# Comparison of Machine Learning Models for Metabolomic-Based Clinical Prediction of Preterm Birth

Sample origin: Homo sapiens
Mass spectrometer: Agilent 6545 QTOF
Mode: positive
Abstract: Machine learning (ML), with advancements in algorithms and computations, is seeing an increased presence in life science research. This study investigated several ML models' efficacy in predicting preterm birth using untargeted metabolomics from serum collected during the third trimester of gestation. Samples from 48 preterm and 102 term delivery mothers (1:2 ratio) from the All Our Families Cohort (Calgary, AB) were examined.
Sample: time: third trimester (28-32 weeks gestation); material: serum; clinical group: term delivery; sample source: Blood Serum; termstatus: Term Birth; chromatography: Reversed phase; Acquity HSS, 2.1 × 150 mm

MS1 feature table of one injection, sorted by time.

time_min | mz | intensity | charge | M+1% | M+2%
0.18 | 134.118 | 5.1e2 | - | - | -
0.26 | 82.021 | 4.7e2 | - | - | -
0.50 | 86.518 | 4.9e2 | - | - | -
0.64 | 82.021 | 4.6e2 | - | - | -
0.67 | 74.975 | 4.1e2 | - | - | -
0.74 | 103.983 | 5.6e2 | - | - | -
0.75 | 74.531 | 7.1e2 | - | - | -
0.75 | 121.994 | 6.4e2 | - | - | -
0.75 | 161.029 | 4.6e2 | - | - | -
0.75 | 110.008 | 2.4e3 | 1 | 13 | 17
0.75 | 74.032 | 1.1e3 | - | - | -
0.75 | 58.997 | 5.6e2 | - | - | -
0.75 | 123.092 | 4.1e2 | - | - | -
0.76 | 128.019 | 1.2e3 | - | - | -
0.76 | 157.083 | 1.2e3 | - | - | -
0.76 | 77.008 | 1.1e3 | - | - | -
0.76 | 53.018 | 4.6e2 | - | - | -
0.76 | 68.982 | 8.6e2 | - | - | -
0.76 | 200.973 | 5.8e2 | - | - | -
0.76 | 295.149 | 5.6e2 | - | - | -
0.77 | 309.165 | 2.0e3 | - | - | -
0.77 | 133.097 | 1.1e3 | - | - | -
0.77 | 116.070 | 8.7e2 | - | - | -
0.78 | 310.187 | 5.1e2 | - | - | -
0.78 | 204.957 | 8.5e2 | - | - | -
0.78 | 243.941 | 5.1e2 | - | - | -
0.78 | 408.918 | 4.6e2 | - | - | -
0.78 | 288.920 | 4.2e2 | - | - | -
0.79 | 169.094 | 1.6e3 | - | - | -
0.79 | 272.944 | 1.2e3 | - | - | -
0.79 | 189.160 | 1.2e3 | - | - | -
0.79 | 340.931 | 5.4e2 | - | - | -
0.80 | 156.077 | 1.2e3 | - | - | -
0.80 | 355.057 | 5.9e2 | - | - | -
0.81 | 395.038 | 5.1e2 | - | - | -
0.81 | 259.064 | 8.2e2 | - | - | -
0.81 | 287.069 | 6.5e2 | - | - | -
0.81 | 212.040 | 6.1e2 | - | - | -
0.81 | 179.091 | 5.3e2 | - | - | -
0.81 | 531.012 | 5.0e2 | - | - | -
0.81 | 235.057 | 4.5e2 | - | - | -
0.82 | 327.051 | 2.1e3 | - | - | -
0.82 | 177.061 | 8.1e2 | - | - | -
0.82 | 608.873 | 4.6e2 | - | - | -
0.82 | 940.816 | 4.3e2 | - | - | -
0.82 | 974.810 | 1.8e3 | - | - | -
0.82 | 668.868 | 1.0e3 | - | - | -
0.82 | 718.835 | 5.8e2 | - | - | -
0.82 | 200.041 | 5.5e2 | - | - | -
0.82 | 582.861 | 5.4e2 | - | - | -
0.82 | 872.829 | 5.3e2 | - | - | -
0.82 | 676.859 | 5.2e2 | - | - | -
0.82 | 744.846 | 4.9e2 | - | - | -
0.83 | 448.178 | 2.1e3 | - | - | -
0.83 | 446.886 | 1.3e3 | - | - | -
0.83 | 378.899 | 1.3e3 | - | - | -
0.83 | 736.854 | 8.3e2 | - | - | -
0.83 | 804.842 | 8.0e2 | - | - | -
0.83 | 310.912 | 6.8e2 | - | - | -
0.83 | 600.880 | 6.7e2 | - | - | -
0.83 | 650.848 | 5.5e2 | - | - | -
0.83 | 514.874 | 5.4e2 | - | - | -
0.83 | 454.203 | 1.9e3 | - | - | -
0.83 | 364.052 | 7.5e2 | - | - | -
0.83 | 620.027 | 4.7e2 | - | - | -
0.83 | 106.951 | 4.0e2 | - | - | -
0.84 | 484.053 | 2.6e3 | - | - | -
0.84 | 692.833 | 1.5e3 | - | - | -
0.84 | 552.040 | 7.7e2 | - | - | -
0.84 | 302.073 | 4.8e2 | - | - | -
0.84 | 260.027 | 4.0e2 | - | - | -
0.85 | 488.871 | 2.0e3 | - | - | -
0.85 | 556.858 | 1.8e3 | - | - | -
0.85 | 354.894 | 7.5e2 | - | - | -
0.85 | 232.897 | 1.1e3 | - | - | -
0.85 | 284.909 | 9.9e2 | - | - | -
0.85 | 478.842 | 9.1e2 | - | - | -
0.85 | 546.830 | 7.6e2 | - | - | -
0.85 | 412.852 | 6.8e2 | - | - | -
0.85 | 480.840 | 5.5e2 | - | - | -
0.85 | 234.894 | 3.9e2 | - | - | -
0.86 | 410.854 | 1.1e3 | - | - | -
0.86 | 342.868 | 7.1e2 | - | - | -
0.86 | 344.865 | 4.7e2 | - | - | -
0.86 | 274.880 | 5.8e2 | - | - | -
0.87 | 400.826 | 5.0e2 | - | - | -
0.87 | 406.037 | 5.0e2 | - | - | -
0.87 | 402.824 | 4.8e2 | - | - | -
0.87 | 206.894 | 1.6e3 | - | - | -
0.88 | 208.891 | 9.1e2 | - | - | -
0.88 | 134.018 | 4.8e2 | - | - | -
0.88 | 392.794 | 4.3e2 | - | - | -
0.88 | 334.836 | 4.0e2 | - | - | -
0.88 | 184.095 | 2.3e3 | - | - | -
0.88 | 225.034 | 6.4e2 | - | - | -
0.88 | 264.852 | 5.7e2 | - | - | -
0.89 | 164.029 | 5.2e2 | - | - | -
0.91 | 383.115 | 2.4e3 | - | - | -
0.91 | 219.027 | 1.2e3 | - | - | -
0.91 | 60.080 | 9.6e2 | - | - | -
0.91 | 193.154 | 8.1e2 | - | - | -
0.91 | 299.243 | 4.4e2 | - | - | -
0.91 | 196.865 | 1.5e3 | - | - | -
0.91 | 82.944 | 9.9e2 | - | - | -
0.91 | 96.922 | 7.8e2 | - | - | -
0.91 | 432.692 | 7.0e2 | - | - | -
0.91 | 430.695 | 6.9e2 | - | - | -
0.91 | 221.186 | 6.9e2 | - | - | -
0.91 | 312.781 | 6.2e2 | - | - | -
0.92 | 256.821 | 2.2e3 | - | - | -
0.92 | 258.817 | 1.0e3 | - | - | -
0.92 | 374.734 | 7.1e2 | - | - | -
0.92 | 316.775 | 5.9e2 | - | - | -
0.92 | 370.740 | 4.7e2 | - | - | -
0.92 | 200.859 | 4.5e2 | - | - | -
0.92 | 140.904 | 4.4e2 | - | - | -
0.92 | 490.650 | 4.3e2 | - | - | -
0.92 | 314.778 | 9.9e2 | - | - | -
0.92 | 372.736 | 8.6e2 | - | - | -
0.92 | 154.059 | 8.0e2 | - | - | -
0.92 | 494.841 | 5.2e2 | - | - | -
0.92 | 138.906 | 4.7e2 | - | - | -
0.93 | 254.824 | 1.7e3 | - | - | -
0.93 | 198.862 | 1.3e3 | - | - | -
0.93 | 318.969 | 1.0e3 | - | - | -
0.93 | 396.008 | 1.0e3 | - | - | -
0.93 | 160.035 | 6.6e2 | - | - | -
0.93 | 453.966 | 5.6e2 | - | - | -
0.94 | 320.966 | 7.4e2 | - | - | -
0.94 | 455.964 | 6.1e2 | - | - | -
0.94 | 263.008 | 3.9e2 | - | - | -
0.94 | 340.047 | 1.6e3 | - | - | -
0.94 | 378.924 | 6.0e2 | - | - | -
0.94 | 247.201 | 5.0e2 | - | - | -
0.95 | 376.927 | 5.7e2 | - | - | -
0.96 | 214.141 | 2.0e3 | - | - | -
0.96 | 261.011 | 1.2e3 | - | - | -
0.96 | 99.092 | 5.1e2 | - | - | -
0.96 | 150.112 | 4.4e2 | - | - | -
0.96 | 277.213 | 9.1e2 | - | - | -
0.97 | 204.056 | 1.6e3 | - | - | -
0.97 | 143.118 | 1.6e3 | - | - | -
0.97 | 276.216 | 1.4e3 | - | - | -
0.97 | 302.123 | 1.0e3 | - | - | -
0.97 | 208.154 | 7.8e2 | - | - | -
0.97 | 176.128 | 6.4e2 | - | - | -
0.97 | 156.100 | 6.3e2 | - | - | -
0.97 | 398.005 | 6.1e2 | - | - | -
0.97 | 365.299 | 6.0e2 | - | - | -
0.97 | 204.139 | 4.5e2 | - | - | -
0.97 | 86.096 | 4.4e2 | - | - | -
0.97 | 339.053 | 4.1e2 | - | - | -
0.97 | 158.118 | 1.6e3 | - | - | -
0.97 | 208.069 | 1.5e3 | - | - | -
0.97 | 154.085 | 1.3e3 | - | - | -
0.97 | 251.196 | 1.1e3 | - | - | -
0.97 | 203.142 | 1.1e3 | - | - | -
0.97 | 116.107 | 1.0e3 | - | - | -
0.97 | 191.040 | 9.1e2 | - | - | -
0.97 | 270.957 | 6.6e2 | - | - | -
0.97 | 174.122 | 5.6e2 | - | - | -
0.97 | 178.086 | 5.5e2 | - | - | -
0.97 | 172.133 | 4.0e2 | - | - | -
0.98 | 180.101 | 1.4e3 | - | - | -
0.98 | 123.092 | 1.3e3 | - | - | -
0.98 | 169.058 | 1.1e3 | - | - | -
0.98 | 241.155 | 9.8e2 | - | - | -
0.98 | 215.176 | 7.1e2 | - | - | -
0.98 | 215.139 | 5.1e2 | - | - | -
0.98 | 155.118 | 4.1e2 | - | - | -
0.98 | 205.068 | 4.1e2 | - | - | -
0.98 | 158.154 | 1.4e3 | - | - | -
0.99 | 227.125 | 2.2e3 | - | - | -
0.99 | 115.069 | 1.5e3 | - | - | -
0.99 | 102.091 | 5.7e2 | - | - | -
0.99 | 389.178 | 5.7e2 | - | - | -
0.99 | 231.144 | 4.7e2 | - | - | -
0.99 | 208.095 | 4.7e2 | - | - | -
0.99 | 168.077 | 4.6e2 | - | - | -
0.99 | 249.156 | 5.5e2 | - | - | -
1.00 | 175.119 | 2.3e3 | - | - | -
1.00 | 102.127 | 1.6e3 | - | - | -
1.00 | 226.117 | 4.8e2 | - | - | -
1.01 | 170.079 | 9.9e2 | - | - | -
1.01 | 136.075 | 9.1e2 | - | - | -
1.01 | 164.091 | 7.7e2 | - | - | -
1.01 | 134.081 | 5.1e2 | - | - | -
1.01 | 282.119 | 4.7e2 | - | - | -
1.01 | 102.055 | 4.2e2 | - | - | -
1.01 | 214.072 | 2.1e3 | - | - | -
1.01 | 147.077 | 1.9e3 | - | - | -
1.01 | 138.053 | 1.7e3 | - | - | -
1.01 | 141.070 | 8.1e2 | - | - | -
1.01 | 213.123 | 7.4e2 | - | - | -
1.01 | 320.157 | 7.1e2 | - | - | -
1.01 | 165.055 | 6.4e2 | - | - | -
1.01 | 184.073 | 4.1e2 | - | - | -
1.02 | 172.041 | 1.2e3 | - | - | -
1.02 | 131.089 | 6.5e2 | - | - | -
1.02 | 186.149 | 5.4e2 | - | - | -
1.02 | 134.027 | 4.7e2 | - | - | -
1.02 | 194.102 | 4.7e2 | - | - | -
1.02 | 245.099 | 4.3e2 | - | - | -
1.02 | 137.070 | 4.0e2 | - | - | -
1.02 | 160.097 | 1.1e3 | - | - | -
1.02 | 146.092 | 9.9e2 | - | - | -
1.02 | 110.071 | 8.0e2 | - | - | -
1.02 | 240.084 | 7.2e2 | - | - | -
1.02 | 291.068 | 5.4e2 | - | - | -
1.02 | 230.063 | 5.3e2 | - | - | -
1.02 | 152.069 | 5.3e2 | - | - | -
1.02 | 210.074 | 4.0e2 | - | - | -
1.03 | 198.074 | 1.1e3 | - | - | -
1.03 | 188.128 | 1.1e3 | - | - | -
1.03 | 190.108 | 1.1e3 | - | - | -
1.03 | 202.107 | 8.2e2 | - | - | -
1.03 | 128.070 | 7.5e2 | - | - | -
1.03 | 119.016 | 4.6e2 | - | - | -
1.03 | 291.104 | 1.6e3 | - | - | -
1.03 | 262.128 | 1.2e3 | - | - | -
1.03 | 217.068 | 1.2e3 | - | - | -
1.03 | 172.096 | 7.5e2 | - | - | -
1.03 | 176.101 | 5.9e2 | - | - | -
1.03 | 212.089 | 5.3e2 | - | - | -
1.03 | 187.109 | 4.8e2 | - | - | -
1.03 | 162.076 | 4.6e2 | - | - | -
1.03 | 129.066 | 4.5e2 | - | - | -
1.04 | 169.035 | 2.4e3 | - | - | -
1.04 | 142.048 | 2.1e3 | - | - | -
1.04 | 186.112 | 1.9e3 | - | - | -
1.04 | 126.055 | 1.8e3 | - | - | -
1.04 | 156.063 | 1.2e3 | - | - | -
1.04 | 70.065 | 1.0e3 | - | - | -
1.04 | 219.084 | 9.2e2 | - | - | -
1.04 | 232.118 | 5.7e2 | - | - | -
1.04 | 244.080 | 4.4e2 | - | - | -
1.04 | 228.084 | 4.2e2 | - | - | -
1.04 | 117.074 | 2.1e3 | - | - | -
1.04 | 216.097 | 1.3e3 | - | - | -
1.04 | 220.118 | 1.1e3 | - | - | -
1.04 | 217.120 | 7.3e2 | - | - | -
1.04 | 184.058 | 6.4e2 | - | - | -
1.04 | 205.068 | 5.0e2 | - | - | -
1.04 | 159.028 | 4.3e2 | - | - | -
1.04 | 137.047 | 4.2e2 | - | - | -
1.05 | 133.032 | 8.2e2 | - | - | -
1.05 | 205.049 | 6.5e2 | - | - | -
1.05 | 90.055 | 6.2e2 | - | - | -
1.05 | 204.124 | 5.5e2 | - | - | -
1.05 | 218.103 | 2.4e3 | - | - | -
1.05 | 156.138 | 9.3e2 | - | - | -
1.05 | 229.120 | 7.4e2 | - | - | -
1.05 | 209.089 | 6.6e2 | - | - | -
1.05 | 152.032 | 6.3e2 | - | - | -
1.06 | 187.058 | 1.9e3 | - | - | -
1.06 | 231.084 | 1.0e3 | - | - | -
1.06 | 159.064 | 3.9e2 | - | - | -
1.07 | 192.087 | 1.0e3 | - | - | -
1.07 | 294.154 | 4.8e2 | - | - | -
1.08 | 104.071 | 9.4e2 | - | - | -
1.08 | 140.032 | 4.5e2 | - | - | -
1.08 | 90.091 | 1.6e3 | - | - | -
1.08 | 133.079 | 1.2e3 | - | - | -
1.09 | 127.048 | 2.5e3 | - | - | -
1.09 | 289.089 | 4.9e2 | - | - | -
1.12 | 100.076 | 1.1e3 | - | - | -
1.13 | 154.047 | 2.3e3 | - | - | -
1.13 | 215.052 | 4.1e2 | - | - | -
1.14 | 98.984 | 9.0e2 | - | - | -
1.14 | 224.936 | 6.5e2 | - | - | -
1.14 | 202.060 | 5.8e2 | - | - | -
1.14 | 153.065 | 5.4e2 | - | - | -
1.14 | 223.048 | 1.0e3 | - | - | -
1.15 | 156.036 | 1.7e3 | - | - | -
1.15 | 131.930 | 1.3e3 | - | - | -
1.15 | 182.951 | 7.6e2 | - | - | -
1.15 | 226.934 | 4.5e2 | - | - | -
1.15 | 172.956 | 4.1e2 | - | - | -
1.16 | 229.067 | 2.3e3 | - | - | -
1.16 | 113.031 | 8.9e2 | - | - | -
1.16 | 114.025 | 8.6e2 | - | - | -
1.16 | 81.010 | 8.5e2 | - | - | -
1.16 | 194.556 | 5.5e2 | - | - | -
1.16 | 127.072 | 4.5e2 | - | - | -
1.16 | 157.083 | 4.5e2 | - | - | -
1.17 | 166.978 | 4.0e2 | - | - | -
1.17 | 209.060 | 1.9e3 | - | - | -
1.17 | 238.013 | 1.9e3 | 1 | 20 | -
1.17 | 94.018 | 5.9e2 | - | - | -
1.18 | 215.070 | 1.4e3 | - | - | -
1.19 | 112.530 | 2.6e3 | - | - | -
1.19 | 103.023 | 2.5e3 | - | - | -
1.19 | 66.004 | 2.5e3 | - | - | -
1.19 | 85.498 | 9.6e2 | - | - | -
1.20 | 104.040 | 1.0e3 | - | - | -
1.20 | 158.046 | 9.4e2 | - | - | -
1.20 | 112.991 | 7.6e2 | - | - | -
1.20 | 120.014 | 5.3e2 | - | - | -
1.20 | 161.029 | 4.1e2 | - | - | -
1.20 | 155.030 | 3.9e2 | - | - | -
1.20 | 188.000 | 1.0e3 | - | - | -
1.20 | 137.019 | 5.1e2 | - | - | -
1.21 | 131.002 | 1.6e3 | - | - | -
1.21 | 286.044 | 5.9e2 | - | - | -
1.21 | 146.973 | 5.8e2 | - | - | -
1.22 | 192.980 | 2.4e3 | - | - | -
1.22 | 94.504 | 2.4e3 | - | - | -
1.22 | 75.010 | 1.6e3 | - | - | -
1.22 | 136.048 | 1.3e3 | - | - | -
1.22 | 132.988 | 4.9e2 | - | - | -
1.22 | 87.019 | 4.8e2 | - | - | -
1.22 | 89.507 | 2.5e3 | - | - | -
1.22 | 193.997 | 8.1e2 | - | - | -
1.22 | 158.963 | 7.3e2 | - | - | -
1.22 | 191.972 | 6.6e2 | - | - | -
1.22 | 77.513 | 4.8e2 | - | - | -
1.22 | 68.993 | 4.2e2 | - | - | -
1.22 | 198.990 | 4.0e2 | - | - | -
1.23 | 191.053 | 1.6e3 | - | - | -
1.23 | 70.013 | 7.6e2 | - | - | -
1.23 | 78.997 | 5.6e2 | - | - | -
1.23 | 154.085 | 1.1e3 | - | - | -
1.23 | 205.047 | 4.0e2 | - | - | -
1.23 | 90.508 | 3.9e2 | - | - | -
1.24 | 219.084 | 2.3e3 | - | - | -
1.24 | 156.063 | 1.3e3 | - | - | -
1.24 | 313.080 | 1.1e3 | - | - | -
1.24 | 214.142 | 9.8e2 | - | - | -
1.24 | 162.050 | 7.8e2 | - | - | -
1.24 | 249.094 | 6.7e2 | - | - | -
1.24 | 196.042 | 6.5e2 | - | - | -
1.24 | 195.074 | 5.0e2 | - | - | -
1.24 | 221.033 | 2.3e3 | - | - | -
1.24 | 172.040 | 1.9e3 | - | - | -
1.24 | 205.068 | 8.7e2 | - | - | -
1.24 | 110.070 | 5.1e2 | - | - | -
1.24 | 391.076 | 4.9e2 | - | - | -
1.24 | 248.080 | 4.8e2 | - | - | -
1.25 | 302.120 | 2.3e3 | - | - | -
1.25 | 299.195 | 1.3e3 | - | - | -
1.25 | 230.063 | 1.2e3 | - | - | -
1.25 | 299.029 | 1.1e3 | - | - | -
1.25 | 284.169 | 1.0e3 | - | - | -
1.25 | 162.076 | 9.1e2 | - | - | -
1.25 | 170.081 | 9.0e2 | - | - | -
1.25 | 328.222 | 7.3e2 | - | - | -
1.25 | 226.107 | 6.7e2 | - | - | -
1.25 | 204.086 | 5.3e2 | - | - | -
1.25 | 56.049 | 4.8e2 | - | - | -
1.25 | 125.071 | 4.8e2 | - | - | -
1.25 | 260.043 | 4.7e2 | - | - | -
1.25 | 190.143 | 4.5e2 | - | - | -
1.25 | 267.169 | 4.4e2 | - | - | -
1.25 | 206.101 | 4.4e2 | - | - | -
1.25 | 167.090 | 4.0e2 | - | - | -
1.25 | 244.042 | 3.9e2 | - | - | -
1.25 | 216.097 | 2.3e3 | 1 | 25 | -
1.25 | 215.175 | 2.2e3 | 1 | 16 | -
1.25 | 104.053 | 2.2e3 | - | - | -
1.25 | 218.106 | 1.8e3 | - | - | -
1.25 | 186.149 | 1.7e3 | - | - | -
1.25 | 166.086 | 1.6e3 | - | - | -
1.25 | 213.123 | 1.6e3 | - | - | -
1.25 | 260.112 | 1.5e3 | - | - | -
1.25 | 146.092 | 1.4e3 | - | - | -
1.25 | 128.070 | 1.3e3 | - | - | -
1.25 | 158.118 | 1.3e3 | - | - | -
1.25 | 318.079 | 1.2e3 | - | - | -
1.25 | 204.123 | 1.2e3 | - | - | -
1.25 | 152.032 | 1.1e3 | - | - | -
1.25 | 244.125 | 1.1e3 | - | - | -
1.25 | 187.108 | 1.1e3 | - | - | -
1.25 | 114.055 | 1.1e3 | - | - | -
1.25 | 203.138 | 1.0e3 | - | - | -
1.25 | 171.149 | 1.0e3 | - | - | -
1.25 | 116.106 | 9.6e2 | - | - | -
1.25 | 152.068 | 9.5e2 | - | - | -
1.25 | 124.086 | 8.7e2 | - | - | -
1.25 | 293.170 | 8.0e2 | - | - | -
1.25 | 172.132 | 7.7e2 | - | - | -
1.25 | 450.195 | 7.6e2 | - | - | -
1.25 | 216.122 | 7.5e2 | - | - | -
1.25 | 259.129 | 7.4e2 | - | - | -
1.25 | 228.123 | 7.0e2 | - | - | -
1.25 | 267.058 | 6.4e2 | - | - | -
1.25 | 293.243 | 6.0e2 | - | - | -
1.25 | 191.020 | 6.0e2 | - | - | -
1.25 | 281.185 | 5.6e2 | - | - | -
1.25 | 246.099 | 5.5e2 | - | - | -
1.25 | 227.103 | 5.3e2 | - | - | -
1.25 | 171.113 | 4.8e2 | - | - | -
1.25 | 405.025 | 4.7e2 | - | - | -
1.25 | 363.152 | 4.6e2 | - | - | -
1.25 | 109.064 | 4.5e2 | - | - | -
1.25 | 348.163 | 4.3e2 | - | - | -
1.25 | 290.086 | 4.2e2 | - | - | -
1.25 | 297.180 | 4.1e2 | - | - | -
1.25 | 250.128 | 4.0e2 | - | - | -
1.26 | 160.107 | 2.7e3 | - | - | -
1.26 | 180.101 | 2.6e3 | 1 | 16 | -
